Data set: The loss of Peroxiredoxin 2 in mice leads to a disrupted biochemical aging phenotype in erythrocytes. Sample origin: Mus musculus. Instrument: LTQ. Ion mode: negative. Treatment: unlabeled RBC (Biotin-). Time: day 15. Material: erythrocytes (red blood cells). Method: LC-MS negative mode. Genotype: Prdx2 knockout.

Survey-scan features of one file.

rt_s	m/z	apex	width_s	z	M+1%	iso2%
100	365.2	2.0e3	2	-	-	-
100	330.8	1.7e3	5	-	-	-
100	344.4	1.5e3	7	-	-	-
100	497.9	1.4e3	3	-	-	-
101	251.1	4.5e3	2	-	-	-
102	443.0	3.4e3	4	-	-	-
102	252.3	1.4e3	9	-	-	-
103	662.1	2.7e3	3	1	42	-
103	383.1	2.9e3	3	1	25	-
103	513.1	1.9e3	2	-	-	-
103	390.2	1.8e3	2	-	-	-
103	295.3	1.4e3	9	-	-	-
104	156.5	3.5e3	4	-	-	-
104	420.9	1.7e3	2	-	-	-
104	189.1	3.6e3	2	-	-	-
104	257.2	1.9e3	16	-	-	-
104	330.3	1.4e3	13	-	-	-
105	328.9	2.4e3	11	-	-	-
105	397.2	2.3e3	2	-	-	-
106	301.1	2.0e3	25	-	-	-
106	278.2	1.5e3	4	-	-	-
107	390.1	1.6e3	2	-	-	-
107	295.0	1.6e3	3	-	-	-
107	498.0	1.9e3	2	1	34	-
107	457.1	1.8e3	2	-	-	-
109	204.3	1.5e3	2	-	-	-
109	430.0	1.4e3	2	-	-	-
109	299.2	1.3e3	2	-	-	-
110	210.1	1.6e3	4	-	-	-
110	194.2	3.6e3	2	-	-	-
110	341.2	1.9e3	2	1	29	-
110	193.1	1.4e4	2	-	-	-
110	160.2	2.1e3	21	-	-	-
110	192.2	1.6e3	3	-	-	-
111	328.4	1.4e3	8	-	-	-
112	244.3	2.0e3	6	-	-	-
112	570.3	3.9e3	2	-	-	-
113	363.1	1.5e3	10	-	-	-
113	323.9	1.5e3	2	-	-	-
113	630.3	1.4e3	3	-	-	-
114	434.3	5.1e3	3	-	-	-
114	239.1	3.6e3	2	-	-	-
114	275.9	2.4e3	2	-	-	-
114	480.4	2.3e3	2	-	-	-
114	562.0	1.6e3	3	1	29	-
114	345.1	1.5e4	2	1	17	3
114	367.2	6.0e3	2	1	24	-
114	268.1	3.3e3	3	-	-	-
114	233.1	3.1e3	3	-	-	-
114	210.1	2.6e3	3	-	-	-
114	607.6	2.2e3	3	-	-	-
114	208.2	2.0e3	2	-	-	-
114	316.6	1.8e3	19	-	-	-
114	272.2	1.7e3	5	-	-	-
114	359.1	1.6e3	3	1	32	-
114	249.2	1.4e3	2	-	-	-
114	344.4	7.0e3	1	-	-	-
114	170.3	5.5e3	2	-	-	-
114	217.1	2.8e3	3	-	-	-
114	273.1	1.6e3	6	-	-	-
114	250.2	1.4e3	8	-	-	-
114	216.2	1.3e3	18	-	-	-
115	138.1	6.4e3	5	-	-	-
115	443.1	3.0e3	2	1	25	15
115	300.6	1.7e3	7	-	-	-
116	295.2	7.6e3	2	1	29	-
116	164.2	7.0e3	4	-	-	-
116	441.3	2.8e3	2	-	-	-
116	223.1	6.4e3	2	1	27	-
116	328.9	2.5e3	2	-	-	-
116	261.0	2.0e3	5	-	-	-
117	345.3	1.5e3	2	-	-	-
117	636.3	1.3e3	4	1	41	-
117	221.1	3.2e3	2	-	-	-
118	266.1	2.6e3	4	-	-	-
118	178.2	4.9e3	2	-	-	-
118	328.4	1.9e3	2	-	-	-
119	204.2	1.3e3	4	-	-	-
119	193.0	2.8e3	2	-	-	-
119	156.2	1.7e3	5	-	-	-
119	373.0	1.3e3	2	-	-	-
120	205.1	1.2e4	2	1	15	-
120	267.0	2.0e3	6	-	-	-
120	182.3	4.0e3	11	-	-	-
121	274.9	1.3e3	3	-	-	-
121	364.2	3.2e3	4	-	-	-
121	194.2	2.6e3	4	-	-	-
121	328.7	1.7e3	10	-	-	-
121	350.6	1.5e3	6	-	-	-
122	250.9	1.9e3	7	-	-	-
123	316.6	2.5e3	9	-	-	-
123	427.1	2.3e3	2	1	37	-
123	258.9	1.7e3	12	-	-	-
123	443.1	7.0e3	2	1	24	-
123	268.6	1.4e3	3	-	-	-
125	122.3	1.5e4	11	-	-	-
125	301.1	2.1e3	5	-	-	-
125	246.9	1.4e3	5	-	-	-
125	311.3	1.3e3	11	-	-	-
125	228.9	4.9e3	13	-	-	-
125	333.6	1.6e3	4	-	-	-
126	222.0	2.7e3	3	-	-	-
126	266.7	2.1e3	2	-	-	-
126	485.3	1.4e3	2	-	-	-
128	292.0	7.4e3	4	1	18	-
128	242.2	1.9e3	6	-	-	-
128	650.4	1.4e3	3	-	-	-
128	285.3	1.3e3	4	-	-	-
129	624.0	8.4e3	2	-	-	-
129	299.1	2.6e3	2	-	-	-
129	320.7	1.9e3	4	-	-	-
129	224.4	1.6e3	5	-	-	-
129	331.2	1.6e3	3	-	-	-
129	363.7	1.4e3	3	-	-	-
129	415.3	1.2e4	3	-	-	-
129	624.8	1.2e4	2	-	-	-
129	439.3	7.7e3	3	1	33	15
129	648.1	3.2e3	4	-	-	-
129	938.6	2.8e3	3	1	84	-
129	298.3	2.3e3	3	-	-	-
129	270.2	2.0e3	6	-	-	-
129	455.3	2.0e3	3	1	48	-
129	306.1	1.9e3	6	-	-	-
129	457.5	1.6e3	4	-	-	-
129	308.1	1.5e3	4	-	-	-
130	339.3	9.1e3	2	1	20	13
130	438.4	1.6e3	4	-	-	-
130	203.1	3.7e3	2	-	-	-
130	670.3	1.5e3	2	-	-	-
130	329.9	1.6e3	11	-	-	-
130	242.3	1.5e3	7	-	-	-
131	250.4	1.5e3	4	-	-	-
131	314.0	1.4e3	5	-	-	-
132	194.3	2.5e3	8	-	-	-
132	381.2	1.6e3	4	1	29	-
133	192.1	7.7e3	2	-	-	-
133	193.1	2.2e3	3	-	-	-
134	300.6	1.4e3	5	-	-	-
134	784.2	3.0e3	2	1	58	-
135	191.2	3.1e3	3	-	-	-
135	316.1	1.8e3	2	-	-	-
135	120.3	3.4e3	10	-	-	-
136	312.4	1.4e3	6	-	-	-
136	529.3	1.6e3	4	1	37	-
137	156.4	2.1e3	5	-	-	-
137	316.5	1.6e3	8	-	-	-
138	246.2	1.3e3	16	-	-	-
139	391.1	3.1e3	1	1	20	-
139	160.2	1.7e3	28	-	-	-
140	250.7	2.3e3	3	-	-	-
140	312.8	1.4e3	3	-	-	-
141	266.4	1.6e3	4	-	-	-
141	383.2	8.4e3	2	1	24	8
141	476.0	2.2e3	2	-	-	-
142	120.3	2.9e3	3	-	-	-
142	237.1	1.9e3	5	-	-	-
142	312.5	1.7e3	7	-	-	-
142	250.3	1.6e3	5	-	-	-
143	267.2	2.0e3	6	-	-	-
143	485.0	1.4e3	4	1	43	-
144	372.7	1.7e3	10	-	-	-
144	301.1	1.6e3	14	-	-	-
144	333.6	1.4e3	11	-	-	-
144	679.9	1.4e3	5	1	37	-
145	329.4	1.4e3	3	-	-	-
146	206.1	4.0e3	3	-	-	-
146	210.1	2.2e3	2	-	-	-
146	238.1	4.1e3	2	-	-	-
146	313.0	1.4e3	5	-	-	-
146	251.0	2.5e3	11	-	-	-
146	330.5	1.8e3	11	-	-	-
147	266.8	2.5e3	3	-	-	-
148	120.3	3.5e3	5	-	-	-
149	126.2	1.1e4	2	-	-	-
149	273.0	1.9e3	2	-	-	-
149	272.1	4.0e3	3	-	-	-
149	315.9	2.3e3	9	-	-	-
149	328.8	2.0e3	12	-	-	-
149	274.9	1.4e3	4	-	-	-
150	328.3	1.9e3	5	-	-	-
150	267.1	1.9e3	7	-	-	-
151	334.7	1.5e3	7	-	-	-
151	374.5	1.4e3	2	-	-	-
151	237.1	3.6e3	6	-	-	-
152	427.3	9.2e3	2	1	24	10
152	144.3	4.4e3	31	-	-	-
152	226.2	1.7e3	11	-	-	-
152	122.3	1.3e4	5	-	-	-
152	285.2	1.6e3	7	-	-	-
152	148.1	7.0e3	2	-	-	-
152	329.1	2.0e3	3	-	-	-
153	313.3	1.3e3	4	-	-	-
154	244.2	2.3e3	5	-	-	-
154	329.7	1.3e3	7	-	-	-
155	357.0	2.9e3	2	1	29	-
155	312.5	2.0e3	5	-	-	-
155	439.3	1.3e3	3	-	-	-
157	170.2	3.3e3	4	-	-	-
157	250.2	1.9e3	6	-	-	-
157	390.1	1.3e3	3	-	-	-
157	389.2	2.9e3	1	-	-	-
157	240.2	1.7e3	3	-	-	-
157	314.8	1.5e3	5	-	-	-
157	417.4	1.6e3	3	-	-	-
158	194.1	5.1e3	3	-	-	-
158	354.7	1.5e3	2	-	-	-
159	160.1	1.8e3	4	-	-	-
159	350.5	1.7e3	6	-	-	-
160	286.7	4.1e3	3	-	-	-
160	300.6	1.9e3	2	-	-	-
160	261.1	1.8e3	6	-	-	-
160	225.1	2.6e3	4	-	-	-
160	328.3	1.5e3	4	-	-	-
161	471.3	7.6e3	2	1	36	13
161	329.2	1.6e3	3	-	-	-
161	206.2	1.7e3	4	-	-	-
161	246.1	1.4e3	5	-	-	-
162	237.1	2.7e3	5	-	-	-
162	187.1	6.9e3	3	-	-	-
162	363.3	1.4e3	5	-	-	-
162	367.1	2.9e3	5	1	37	-
162	460.2	2.8e3	5	-	-	-
162	301.0	2.4e3	15	-	-	-
162	334.7	1.8e3	11	-	-	-
162	338.3	1.6e3	3	-	-	-
162	258.4	1.4e3	5	-	-	-
162	373.5	1.4e3	4	-	-	-
162	259.1	1.3e3	5	-	-	-
164	313.0	2.1e3	3	-	-	-
164	238.2	5.8e3	2	-	-	-
164	203.1	3.6e3	9	-	-	-
164	239.1	2.1e3	10	-	-	-
165	128.3	1.8e3	7	-	-	-
165	440.5	1.4e3	10	-	-	-
165	156.3	3.4e3	14	-	-	-
166	177.1	5.8e3	3	-	-	-
166	372.6	2.2e3	14	-	-	-
166	312.5	2.0e3	9	-	-	-
166	328.1	1.8e3	7	-	-	-
166	216.3	1.7e3	11	-	-	-
166	280.3	1.5e3	5	-	-	-
167	363.2	1.4e3	9	-	-	-
167	344.5	1.6e3	8	-	-	-
167	252.6	1.4e3	6	-	-	-
167	249.1	1.3e3	8	-	-	-
168	191.2	2.6e3	6	-	-	-
168	326.6	1.5e3	4	-	-	-
168	328.8	2.5e3	11	-	-	-
168	327.1	1.9e3	5	-	-	-
168	300.3	1.5e3	8	-	-	-
168	413.3	4.9e3	3	1	37	17
168	120.3	3.2e3	16	-	-	-
168	356.9	1.4e3	9	-	-	-
169	515.3	7.5e3	2	-	-	-
169	266.8	3.0e3	5	-	-	-
169	250.2	1.8e3	5	-	-	-
169	412.6	1.4e3	7	-	-	-
169	250.8	3.6e3	30	1	29	-
169	412.0	1.4e3	5	-	-	-
169	458.6	1.4e3	2	-	-	-
170	272.3	1.4e3	3	-	-	-
170	461.7	1.8e3	3	-	-	-
170	455.9	1.5e3	6	-	-	-
170	356.7	1.5e3	16	-	-	-
171	334.4	2.7e3	6	-	-	-
171	266.4	1.5e3	6	-	-	-
171	574.2	1.9e3	2	-	-	-
171	286.5	1.5e3	6	-	-	-
171	278.1	1.4e3	9	-	-	-
171	434.2	1.4e3	8	-	-	-
171	333.2	1.4e3	5	-	-	-
171	366.6	1.3e3	5	-	-	-
172	228.9	7.9e3	36	-	-	-
172	350.5	1.4e3	4	-	-	-
173	223.0	8.2e3	2	-	-	-
173	422.8	1.6e3	3	-	-	-
173	278.3	1.5e3	13	-	-	-
173	327.1	2.9e3	2	-	-	-
173	192.2	2.0e3	3	-	-	-
173	819.0	1.9e3	3	-	-	-
173	222.1	1.8e3	3	-	-	-
173	435.0	1.5e3	4	-	-	-
173	656.0	1.4e3	4	-	-	-
173	265.3	1.4e3	4	-	-	-
174	258.9	1.5e4	4	-	-	-
174	316.5	4.4e3	2	-	-	-
174	494.9	4.4e3	3	1	37	-
174	496.9	3.7e3	2	-	-	-
174	640.0	3.1e3	2	-	-	-
174	641.9	2.2e3	3	-	-	-
174	643.1	1.8e3	3	1	33	-
174	658.0	1.7e3	3	1	58	-
174	307.2	1.5e3	2	-	-	-
174	243.2	1.6e4	2	-	-	-
174	281.8	1.5e4	2	-	-	-
174	421.1	1.0e4	2	1	27	14
174	258.5	9.3e3	2	-	-	-
174	236.0	9.0e3	2	-	-	-
174	296.1	4.4e3	3	-	-	-
174	257.3	3.6e3	4	-	-	-
174	822.9	2.9e3	2	1	28	-
174	231.1	2.9e3	31	-	-	-
174	402.1	2.6e3	2	-	-	-
174	994.8	2.4e3	2	-	-	-
174	313.2	2.1e3	3	-	-	-
174	287.4	1.8e3	4	-	-	-
174	820.0	1.6e3	3	-	-	-
174	272.0	1.4e3	3	-	-	-
175	193.1	4.2e3	2	-	-	-
175	820.9	4.0e3	3	-	-	-
175	238.0	3.9e3	2	-	-	-
175	329.7	2.3e3	3	-	-	-
175	314.4	1.8e3	4	-	-	-
175	860.8	1.5e3	2	-	-	-
175	819.8	1.4e3	3	-	-	-
175	178.2	1.1e4	2	-	-	-
175	413.3	3.6e3	3	-	-	-
175	372.1	2.7e3	3	-	-	-
175	233.2	2.4e3	7	-	-	-
175	641.1	1.7e3	5	-	-	-
175	294.1	1.6e3	6	-	-	-
175	252.4	1.5e3	7	-	-	-
176	504.8	1.7e3	2	-	-	-
176	128.2	1.6e3	4	-	-	-
176	559.4	8.1e3	2	1	32	6
176	367.5	1.4e3	8	-	-	-
177	297.2	6.5e3	3	1	31	-
177	365.8	2.5e3	3	1	40	-
177	221.1	1.5e3	14	-	-	-
178	365.4	2.7e3	6	1	37	-
178	388.7	1.5e3	5	-	-	-
178	266.6	2.2e3	8	-	-	-
179	202.2	5.0e3	3	-	-	-
179	189.2	4.4e3	3	-	-	-
179	286.7	2.1e3	4	-	-	-
179	333.8	1.6e3	2	-	-	-
179	128.4	1.8e3	4	-	-	-
179	344.7	1.4e3	5	-	-	-
179	314.8	1.3e3	5	-	-	-
180	250.6	3.7e3	2	-	-	-
180	326.7	1.7e3	3	-	-	-
180	334.7	1.8e3	5	-	-	-
181	350.7	1.5e3	6	-	-	-
181	228.9	9.1e3	11	-	-	-
181	268.1	2.7e3	2	-	-	-
181	406.7	1.3e3	7	-	-	-
182	242.4	2.6e3	7	-	-	-
182	350.4	1.7e3	11	-	-	-
182	556.1	1.7e3	2	-	-	-
182	272.4	1.4e3	7	-	-	-
183	603.4	5.6e3	1	1	23	-
183	207.1	2.5e3	4	-	-	-
183	250.8	3.7e3	10	-	-	-
183	326.6	1.3e3	4	-	-	-
184	400.9	1.4e3	2	-	-	-
184	311.2	7.2e3	3	-	-	-
184	202.3	4.2e3	3	-	-	-
184	312.4	2.6e3	6	-	-	-
184	286.3	2.0e3	9	-	-	-
184	506.4	1.4e3	3	-	-	-
184	494.0	1.4e3	5	-	-	-
184	456.6	1.4e3	5	-	-	-
185	440.4	1.4e3	6	-	-	-
185	444.0	1.3e3	4	-	-	-
185	228.1	9.3e3	2	-	-	-
185	334.5	2.0e3	7	-	-	-
185	310.3	1.4e3	3	-	-	-
186	385.1	4.4e3	2	-	-	-
186	287.2	2.0e3	5	-	-	-
186	273.0	1.7e3	5	-	-	-
186	434.6	1.5e3	3	1	35	-
186	316.5	2.0e3	2	-	-	-
186	400.7	1.5e3	2	-	-	-
186	262.2	1.3e3	5	-	-	-
187	409.5	1.6e3	3	-	-	-
187	564.0	1.5e3	2	-	-	-
187	144.3	4.2e3	15	-	-	-
187	329.2	2.1e3	3	-	-	-
187	327.0	2.1e3	9	-	-	-
187	302.2	1.6e3	6	-	-	-
187	268.6	1.6e3	3	-	-	-
187	429.0	1.5e3	3	-	-	-
188	305.4	1.2e4	3	-	-	-
188	229.2	4.1e3	2	-	-	-
188	278.1	3.0e3	3	-	-	-
188	289.0	2.9e3	2	-	-	-
188	773.8	2.1e3	4	1	36	-
188	431.0	2.0e3	3	-	-	-
188	339.5	1.8e3	4	-	-	-
188	287.7	1.4e4	2	-	-	-
188	289.8	1.3e4	2	1	12	-
188	303.7	1.1e4	2	-	-	-
188	509.0	9.9e3	2	1	21	-
188	325.8	5.7e3	4	-	-	-
188	303.1	5.2e3	3	-	-	-
188	506.9	4.5e3	4	-	-	-
188	511.0	4.5e3	3	1	21	-
188	484.0	4.2e3	4	-	-	-
188	280.1	4.0e3	2	-	-	-
188	775.7	2.5e3	2	1	48	-
